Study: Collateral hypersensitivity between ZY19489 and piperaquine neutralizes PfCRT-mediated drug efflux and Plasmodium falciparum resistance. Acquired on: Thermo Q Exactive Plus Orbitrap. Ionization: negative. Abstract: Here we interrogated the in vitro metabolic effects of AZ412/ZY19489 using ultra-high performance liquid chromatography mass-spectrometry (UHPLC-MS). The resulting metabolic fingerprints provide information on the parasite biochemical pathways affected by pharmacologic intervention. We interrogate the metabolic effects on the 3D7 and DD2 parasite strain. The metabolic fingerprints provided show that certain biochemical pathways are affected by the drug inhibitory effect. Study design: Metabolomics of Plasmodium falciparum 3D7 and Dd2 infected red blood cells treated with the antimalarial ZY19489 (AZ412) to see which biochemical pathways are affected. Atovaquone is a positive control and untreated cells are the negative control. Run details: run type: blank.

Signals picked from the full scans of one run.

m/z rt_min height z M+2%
132.013 13.98 6.7e4 - -
278.942 13.98 5.7e4 - -
343.140 13.99 6.5e4 - -
357.156 14.00 4.6e5 1 -
394.885 14.00 6.8e4 - -
182.119 14.00 5.8e4 - -
147.030 14.01 4.6e5 - -
186.077 14.01 9.9e4 - -
256.960 14.02 1.4e5 - -
130.944 14.02 1.4e5 - -
388.868 14.02 1.1e5 - -
245.959 14.02 8.6e4 - -
117.019 14.02 7.9e4 - -
287.971 14.02 7.2e4 - -
290.963 14.02 7.2e4 - -
177.040 14.02 1.9e5 - -
246.956 14.02 1.5e5 - -
288.967 14.02 1.0e5 - -
248.951 14.02 1.0e5 - -
199.007 14.02 7.3e4 - -
333.111 14.02 7.0e4 - -
159.030 14.02 6.9e4 - -
133.014 14.02 6.1e4 - -
270.171 14.03 2.7e5 1 -
209.013 14.03 1.3e5 - -
191.056 14.03 9.9e4 - -
258.959 14.03 8.5e4 - -
110.976 14.03 7.1e4 - -
274.882 14.04 3.6e5 - -
350.909 14.04 3.2e5 - -
202.949 14.04 2.9e5 - -
189.040 14.04 1.6e5 - -
210.041 14.04 1.6e5 - -
174.950 14.04 1.4e5 - -
168.981 14.04 8.5e4 - -
384.903 14.04 8.2e4 - -
272.974 14.04 7.0e4 - -
152.986 14.04 6.6e4 - -
282.098 14.04 6.6e4 - -
706.842 14.04 6.5e4 - -
